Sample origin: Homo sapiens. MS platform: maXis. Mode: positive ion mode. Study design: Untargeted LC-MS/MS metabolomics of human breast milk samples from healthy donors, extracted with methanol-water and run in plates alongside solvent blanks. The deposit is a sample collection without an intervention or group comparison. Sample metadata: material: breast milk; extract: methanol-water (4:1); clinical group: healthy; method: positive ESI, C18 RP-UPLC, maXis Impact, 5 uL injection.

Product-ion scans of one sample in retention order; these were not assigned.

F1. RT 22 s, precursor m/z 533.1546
<pre>
182.0324(2016)
191.0380(4353)
200.0439(2771)
254.0551(523)
261.0280(734)
263.0587(2676)
272.0650(4975)
279.0376(1111)
281.0680(2793)
321.0488(1471)
344.0868(1470)
353.0892(4043)
362.0965(9999)
363.0983(1196)
</pre>

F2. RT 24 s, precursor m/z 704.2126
<pre>
145.0492(496)
163.0598(1313)
272.0655(276)
325.1118(482)
353.0901(524)
362.0957(3379)
363.0984(274)
365.1050(9999)
366.1102(536)
</pre>

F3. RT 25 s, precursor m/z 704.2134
<pre>
145.0489(466)
163.0598(1393)
272.0651(295)
281.0710(258)
325.1117(552)
353.0915(562)
362.0969(3369)
363.0994(293)
365.1051(9999)
366.1084(684)
</pre>

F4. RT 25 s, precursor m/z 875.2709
<pre>
353.0909(449)
362.0966(9999)
363.0984(915)
364.0939(295)
533.1534(1099)
533.6575(514)
534.1597(244)
</pre>

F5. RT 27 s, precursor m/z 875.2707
<pre>
353.0919(307)
362.0965(9999)
363.0975(784)
364.0952(270)
533.1528(1250)
533.6566(529)
</pre>

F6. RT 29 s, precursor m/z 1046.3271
<pre>
163.0593(497)
325.1132(591)
326.1157(201)
343.1241(339)
362.0960(9999)
363.0981(953)
364.0939(287)
365.1039(1454)
533.1534(4597)
533.6577(1698)
534.1625(376)
</pre>

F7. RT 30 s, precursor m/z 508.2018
<pre>
120.0807(9999)
121.0808(1545)
131.0480(325)
138.0554(308)
145.0469(383)
146.0580(327)
149.0581(435)
163.0603(575)
166.0858(8236)
167.0888(394)
169.0402(294)
245.0506(354)
272.0677(325)
365.1047(3401)
</pre>

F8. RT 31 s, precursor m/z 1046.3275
<pre>
163.0577(502)
325.1136(570)
343.1226(583)
360.1473(245)
362.0963(9999)
363.1004(883)
364.0934(226)
365.1035(1872)
533.1526(4480)
533.6548(1994)
534.1563(770)
534.6552(256)
</pre>

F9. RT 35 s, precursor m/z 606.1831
<pre>
182.0324(604)
191.0423(659)
263.0555(838)
264.0648(4223)
272.0654(2905)
279.0376(1903)
281.0748(533)
321.0441(743)
332.0841(628)
353.0883(2646)
362.0960(9999)
363.0970(1636)
365.1060(1110)
435.1211(1415)
</pre>

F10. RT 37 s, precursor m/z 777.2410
<pre>
163.0528(785)
264.0693(1714)
273.0718(770)
276.9996(857)
332.0784(601)
337.0251(964)
353.0938(1617)
354.0924(589)
362.0969(9999)
363.1007(964)
397.0451(1362)
433.0162(1617)
435.1262(7382)
436.1241(1263)
</pre>

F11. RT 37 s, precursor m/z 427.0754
<pre>
158.9977(956)
170.9970(737)
177.0070(1056)
179.0235(1010)
189.0054(906)
194.9943(625)
201.0051(1797)
203.0217(1304)
207.0201(968)
219.0180(1126)
237.0280(922)
261.0267(6742)
279.0394(9999)
280.0531(898)
</pre>

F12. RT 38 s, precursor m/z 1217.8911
<pre>
325.1150(492)
343.1255(969)
360.1514(487)
362.0966(9999)
363.1031(606)
365.1007(837)
533.1520(6718)
533.6548(3481)
534.1540(1709)
534.6628(487)
704.2139(984)
704.7230(801)
876.2913(762)
877.2994(424)
</pre>

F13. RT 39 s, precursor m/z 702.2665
<pre>
145.0500(963)
163.0593(2475)
164.0625(267)
191.0391(271)
200.0425(325)
263.0588(391)
272.0659(1252)
281.0703(801)
325.1128(1308)
343.1206(287)
353.0905(1909)
362.0960(9999)
363.0990(758)
365.1048(1009)
</pre>

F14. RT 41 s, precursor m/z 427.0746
<pre>
142.9992(1084)
158.9996(1927)
170.9976(1439)
177.0051(1162)
189.0051(1105)
191.0381(1439)
201.0070(1692)
203.0203(1095)
207.0215(1346)
219.0166(3008)
237.0312(2210)
261.0281(9999)
279.0392(9149)
280.0447(1198)
</pre>

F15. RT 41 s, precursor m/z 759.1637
<pre>
261.0306(3571)
279.0376(5146)
321.0484(4135)
322.0540(1070)
362.0916(1877)
393.0677(849)
393.1040(902)
417.0451(5122)
435.0576(5971)
437.0540(1186)
483.1038(9999)
484.1147(1366)
603.1438(4768)
604.1656(1070)
</pre>

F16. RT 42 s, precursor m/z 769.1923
<pre>
261.0287(2400)
279.0377(3674)
321.0496(3603)
354.1094(1009)
362.0984(1063)
366.1087(687)
397.0501(687)
427.0810(2352)
427.2592(740)
483.0988(9999)
484.1060(909)
603.1429(3186)
604.1585(682)
622.0533(1020)
</pre>

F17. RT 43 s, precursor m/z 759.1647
<pre>
105.0356(811)
261.0292(4130)
279.0378(5761)
321.0497(5844)
322.0447(1252)
393.0725(1693)
417.0433(3020)
435.0562(4970)
438.0576(1268)
483.1023(9999)
484.1090(1072)
485.1163(974)
603.1440(4926)
604.1500(1007)
</pre>

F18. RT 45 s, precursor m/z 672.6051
<pre>
97.0293(1601)
191.0377(3264)
200.0441(2044)
263.0587(2932)
272.0685(1772)
279.0314(920)
281.0704(1466)
321.0463(1675)
344.0880(1509)
353.0907(2905)
354.0924(792)
362.0956(9999)
381.0691(826)
622.0316(831)
</pre>

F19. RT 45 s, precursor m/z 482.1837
<pre>
96.0771(688)
126.0551(715)
140.0664(9999)
141.0094(638)
141.0643(1398)
201.0320(573)
207.0226(955)
216.9923(551)
220.9992(562)
261.0251(1534)
266.9989(562)
269.0155(655)
359.0088(835)
365.1138(655)
</pre>

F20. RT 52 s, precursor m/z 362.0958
<pre>
85.0279(3261)
97.0310(2159)
127.0382(2929)
145.0493(2391)
161.0264(3798)
170.9943(4587)
182.0336(4763)
189.0065(3838)
191.0379(9999)
200.0378(2668)
201.0065(2549)
219.0191(2983)
261.0304(2658)
279.0381(3530)
</pre>

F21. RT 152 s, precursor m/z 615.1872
<pre>
177.0106(262)
301.0719(1744)
302.0725(328)
321.0306(296)
337.1043(9999)
338.1061(2839)
359.9750(393)
366.0735(253)
377.9445(274)
437.8503(268)
448.1757(303)
462.9426(271)
498.9164(300)
566.9063(362)
</pre>

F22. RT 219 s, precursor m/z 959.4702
<pre>
183.1481(1409)
185.1622(476)
211.1438(1179)
215.1379(409)
284.1590(524)
286.1770(9999)
287.1826(983)
288.1711(480)
358.2155(378)
401.2443(453)
502.9757(392)
701.0566(378)
763.1113(416)
858.9125(588)
</pre>

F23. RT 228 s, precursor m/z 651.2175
<pre>
105.0568(817)
247.0925(1077)
310.0451(697)
337.1049(9999)
338.1091(3964)
364.3592(887)
372.9115(887)
445.3876(683)
463.5358(746)
487.1447(690)
487.9543(796)
579.9486(676)
582.5065(711)
622.0273(1317)
</pre>

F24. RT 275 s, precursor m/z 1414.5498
<pre>
183.1482(6249)
185.1654(5429)
211.1432(4709)
213.1613(4987)
226.1187(2435)
310.2105(9999)
354.1782(3144)
423.2987(5869)
453.2487(3786)
552.3135(5268)
862.4787(2379)
1361.2601(2990)
1361.7676(2312)
1414.5533(6298)
</pre>

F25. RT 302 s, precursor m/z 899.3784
<pre>
115.0830(2517)
169.1313(2112)
183.1467(4733)
198.1273(1450)
211.1417(3794)
226.1185(9999)
226.1533(1535)
339.2018(2329)
408.2658(1582)
436.2523(1476)
469.2728(1738)
598.2971(1535)
640.3645(1794)
697.3727(1712)
</pre>

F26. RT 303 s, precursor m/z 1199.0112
<pre>
183.1478(2173)
211.1438(3242)
226.1181(9999)
323.1707(3115)
327.1711(2265)
339.2050(1960)
436.2525(5253)
511.2884(2671)
624.3748(3786)
687.3798(3708)
687.8777(3859)
688.4020(1847)
893.9878(1947)
1060.6355(1741)
</pre>

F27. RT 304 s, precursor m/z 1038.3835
<pre>
183.1486(7162)
198.1220(4357)
211.1432(6103)
217.1378(2230)
226.1197(9999)
227.1198(2778)
245.1330(3269)
282.1826(2058)
323.1711(4201)
327.1730(2077)
340.1585(2859)
436.2551(2737)
453.2516(2134)
598.3031(2676)
</pre>

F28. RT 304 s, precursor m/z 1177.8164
<pre>
129.1032(1570)
183.1464(3369)
211.1448(1987)
226.1195(9999)
227.1220(2174)
323.1711(2900)
327.1666(2571)
340.1730(1526)
341.1791(5034)
354.1907(1699)
436.2542(2152)
598.2944(2044)
624.3679(1692)
1059.6228(1570)
</pre>

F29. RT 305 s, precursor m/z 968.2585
<pre>
110.0726(2666)
183.1474(5253)
198.1216(2507)
200.1402(1794)
211.1429(3352)
226.1168(9999)
226.1565(2517)
227.1173(3315)
243.1457(1831)
245.1297(1844)
327.1678(2137)
354.1744(1899)
436.2527(2622)
453.2440(1876)
</pre>

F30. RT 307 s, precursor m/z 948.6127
<pre>
129.1003(1363)
169.1319(1731)
183.1495(3169)
197.1290(1406)
198.1281(2411)
211.1466(1920)
226.1187(9999)
309.1544(1621)
323.1686(2905)
340.1606(1380)
340.1813(1406)
354.1783(1376)
410.2411(2224)
453.2471(2549)
</pre>

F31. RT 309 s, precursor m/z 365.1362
<pre>
123.1137(581)
183.0658(953)
183.1024(599)
201.0775(1084)
219.0885(3069)
221.0044(947)
221.0765(581)
233.0616(665)
237.0999(9999)
238.1055(707)
248.9206(611)
255.1108(1504)
260.0305(677)
301.1206(617)
</pre>

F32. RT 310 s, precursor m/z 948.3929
<pre>
136.0774(2866)
183.1483(4843)
211.1442(3740)
226.1172(9999)
227.1175(2483)
261.1207(2157)
268.1640(1793)
323.1718(3142)
324.2232(2131)
436.2514(2483)
453.2450(2544)
465.2152(1756)
487.2297(1756)
624.3679(2274)
</pre>

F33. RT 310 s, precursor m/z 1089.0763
<pre>
183.1486(8505)
198.1240(5346)
211.1397(4409)
226.1178(9999)
245.1265(3000)
268.1273(2895)
286.1416(4834)
323.1705(3459)
327.1715(2805)
354.1756(2597)
399.2252(4160)
436.2586(4167)
598.3052(2707)
624.3749(2785)
</pre>

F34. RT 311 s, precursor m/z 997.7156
<pre>
101.0710(3513)
169.1311(3557)
183.1496(5878)
197.1277(3122)
198.1247(2954)
211.1437(3444)
226.1189(9999)
268.1303(4231)
309.1614(2514)
323.1706(4299)
354.1763(2885)
399.2245(2697)
436.2565(3440)
946.5380(2810)
</pre>

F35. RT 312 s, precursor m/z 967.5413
<pre>
183.1492(4104)
203.1224(2768)
211.1420(5458)
217.1338(2744)
226.1180(9999)
252.1089(1599)
280.1611(1587)
323.1698(1822)
354.1734(2344)
436.2559(2629)
453.2429(1644)
533.3094(2275)
552.3136(2029)
598.2995(1587)
</pre>

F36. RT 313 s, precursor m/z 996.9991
<pre>
183.1491(4812)
211.1453(4028)
226.1185(9999)
268.1292(4643)
286.1410(2351)
323.1752(2715)
354.1815(3928)
381.2130(3840)
399.2199(2091)
436.2594(3552)
507.2225(3025)
511.2833(2264)
598.3109(2556)
624.3711(2314)
</pre>

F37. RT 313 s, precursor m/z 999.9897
<pre>
183.1493(3091)
211.1416(5512)
226.1188(9999)
227.1182(2152)
268.1288(5497)
286.1386(3027)
323.1730(2517)
327.1654(2179)
354.1765(2246)
381.2101(3735)
399.2212(3520)
436.2547(2258)
507.2241(1968)
697.3737(1933)
</pre>

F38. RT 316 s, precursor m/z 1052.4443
<pre>
110.0714(1755)
115.0867(2347)
183.1499(4609)
198.1263(2275)
203.1225(2978)
211.1437(5703)
226.1194(9999)
227.1215(2009)
260.1048(1704)
339.2068(2003)
365.2082(1730)
436.2563(3869)
566.3180(1944)
624.3694(1794)
</pre>

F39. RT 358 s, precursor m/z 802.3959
<pre>
140.0708(825)
152.0659(745)
170.0780(787)
188.0922(750)
220.0311(844)
337.2746(9999)
338.2754(956)
538.2994(1964)
556.3041(9530)
557.3055(3672)
586.3174(1130)
766.3962(928)
784.3891(844)
802.4006(736)
</pre>

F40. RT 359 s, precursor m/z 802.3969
<pre>
152.0684(1176)
170.0824(1077)
206.0999(763)
220.0306(967)
294.0710(2049)
337.2738(8393)
338.2763(2973)
538.2872(2409)
556.3094(9999)
557.3047(2949)
558.3209(1317)
586.3157(1589)
587.3266(831)
604.3225(1557)
</pre>

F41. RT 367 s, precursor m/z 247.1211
<pre>
137.0839(1016)
152.9903(1008)
160.8798(854)
176.0237(820)
191.9970(1196)
205.9930(820)
209.0045(837)
211.0750(794)
211.1022(1357)
212.1048(2126)
225.0832(1255)
229.1084(5576)
231.1460(888)
247.1213(9999)
</pre>

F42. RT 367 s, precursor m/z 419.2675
<pre>
211.0996(935)
212.1062(207)
229.1120(1755)
230.1125(365)
247.1214(5615)
248.1247(721)
265.1315(9999)
266.1347(1280)
283.1409(1488)
419.2672(310)
</pre>

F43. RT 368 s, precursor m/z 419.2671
<pre>
131.0009(228)
211.1005(1073)
229.1131(1015)
230.1155(299)
247.1206(4694)
248.1245(643)
265.1312(9999)
266.1374(1102)
283.1435(1401)
284.1488(236)
288.1416(357)
337.0639(245)
339.2202(217)
419.2627(280)
</pre>

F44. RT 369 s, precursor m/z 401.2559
<pre>
99.0485(398)
173.0873(369)
205.0051(362)
211.0970(1042)
212.1043(362)
229.1089(1032)
229.9134(353)
246.0426(378)
247.1207(3227)
249.1561(856)
265.1311(9999)
283.1416(885)
309.1718(583)
349.0023(385)
</pre>

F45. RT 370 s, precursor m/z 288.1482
<pre>
151.0482(735)
153.9498(771)
179.0548(807)
190.9635(986)
201.0487(980)
211.0942(1374)
229.1095(1979)
241.0529(735)
247.0874(962)
247.1190(6381)
253.1031(615)
265.1301(9999)
265.1862(711)
269.1255(1088)
</pre>

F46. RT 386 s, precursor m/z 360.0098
<pre>
105.0316(849)
147.0005(447)
149.0112(1093)
150.9402(581)
205.1921(418)
216.1056(463)
239.1291(2807)
257.1411(2223)
258.1438(857)
275.1524(9999)
276.1554(1982)
293.1618(5522)
297.1646(504)
311.1947(659)
</pre>

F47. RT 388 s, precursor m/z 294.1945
<pre>
95.0877(793)
109.1027(774)
112.9922(743)
131.0012(2517)
134.9972(610)
149.0117(3186)
167.0218(3557)
185.0304(743)
223.0511(2153)
239.1318(2588)
257.1402(3105)
258.1422(1279)
275.1524(9999)
276.1559(1033)
</pre>

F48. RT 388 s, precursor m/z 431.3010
<pre>
131.0009(1921)
149.0115(3842)
167.0223(4484)
203.1092(3608)
223.0482(9999)
239.1326(1791)
257.1428(2217)
257.2102(1700)
275.1508(7724)
276.1525(1466)
293.1653(4814)
294.1952(3169)
331.1779(7421)
349.1913(6235)
</pre>

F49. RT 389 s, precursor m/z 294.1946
<pre>
109.0645(1079)
112.9916(1193)
116.9841(965)
131.0043(1415)
149.0115(3847)
167.0218(1321)
189.1298(892)
223.0527(1186)
239.1393(1448)
257.1444(3625)
273.1320(1227)
275.1519(9999)
276.1562(1770)
277.1473(972)
</pre>

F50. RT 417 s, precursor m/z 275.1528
<pre>
84.9617(159)
128.9845(200)
151.9980(155)
161.1062(149)
165.0400(261)
193.0746(160)
197.0822(188)
221.1263(140)
233.1148(142)
239.1317(2230)
240.1370(565)
257.1406(3496)
258.1436(240)
275.1524(9999)
</pre>

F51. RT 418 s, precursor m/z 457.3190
<pre>
239.1298(1055)
240.1328(308)
257.1413(2334)
258.1491(261)
275.1526(9999)
276.1560(1417)
277.1859(590)
293.1628(5390)
294.1646(1072)
311.1729(693)
312.1741(214)
</pre>

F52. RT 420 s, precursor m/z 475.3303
<pre>
239.1303(1070)
257.1429(2054)
258.1487(332)
275.1517(9999)
276.1561(1273)
293.1624(3772)
294.1668(744)
311.1721(566)
378.1223(223)
</pre>

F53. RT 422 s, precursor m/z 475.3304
<pre>
178.1118(261)
181.9941(303)
227.0768(345)
239.1330(699)
257.1433(2766)
275.1532(9999)
276.1543(1261)
277.1815(323)
293.1608(4472)
294.1692(532)
311.1786(547)
369.0247(281)
379.1097(283)
439.3092(492)
</pre>

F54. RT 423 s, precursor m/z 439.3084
<pre>
201.1844(423)
239.1291(1754)
257.1407(2580)
258.1382(438)
259.0833(452)
275.1537(9999)
276.1559(1240)
277.1512(441)
277.1762(321)
280.1570(531)
289.1518(514)
293.1620(4638)
294.1676(397)
311.1745(1088)
</pre>

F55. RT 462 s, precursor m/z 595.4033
<pre>
301.2024(367)
317.1782(7079)
318.1833(1113)
335.1891(9999)
336.1937(1993)
337.1928(360)
</pre>

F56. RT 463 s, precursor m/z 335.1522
<pre>
130.9995(1936)
140.9849(3403)
143.0000(1257)
149.0102(1451)
170.9937(2744)
174.9915(2827)
183.0331(1205)
185.0082(1687)
189.0073(3330)
190.9992(1621)
281.1054(1304)
317.1788(9999)
318.1846(2138)
333.1576(1411)
</pre>

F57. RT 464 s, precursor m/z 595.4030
<pre>
301.1991(312)
317.1786(6572)
318.1807(1357)
319.1817(285)
335.1902(9999)
336.1932(2064)
337.1952(341)
</pre>

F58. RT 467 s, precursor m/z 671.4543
<pre>
227.0344(543)
317.1808(8495)
318.1832(1429)
319.1943(1166)
335.1895(9999)
336.1931(1113)
337.2043(5288)
338.2105(1440)
355.2089(944)
377.2588(559)
393.2447(754)
411.3121(538)
617.0429(612)
671.4586(717)
</pre>

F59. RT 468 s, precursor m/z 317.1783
<pre>
81.0691(1037)
105.0330(1243)
142.9988(1516)
146.9946(1191)
149.0590(8002)
159.0323(1105)
160.9892(1011)
165.0061(1816)
177.0667(1003)
203.0574(1294)
215.0271(1413)
297.1393(1645)
315.1735(1200)
317.1757(9999)
</pre>

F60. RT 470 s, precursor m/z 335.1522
<pre>
140.9856(1460)
153.9918(1803)
165.0032(1368)
169.0170(1539)
170.9931(1500)
174.9899(1553)
195.0328(1565)
204.0315(1368)
209.0127(1775)
253.0698(1500)
315.1603(1381)
317.1781(9999)
318.1819(2381)
333.1408(1375)
</pre>
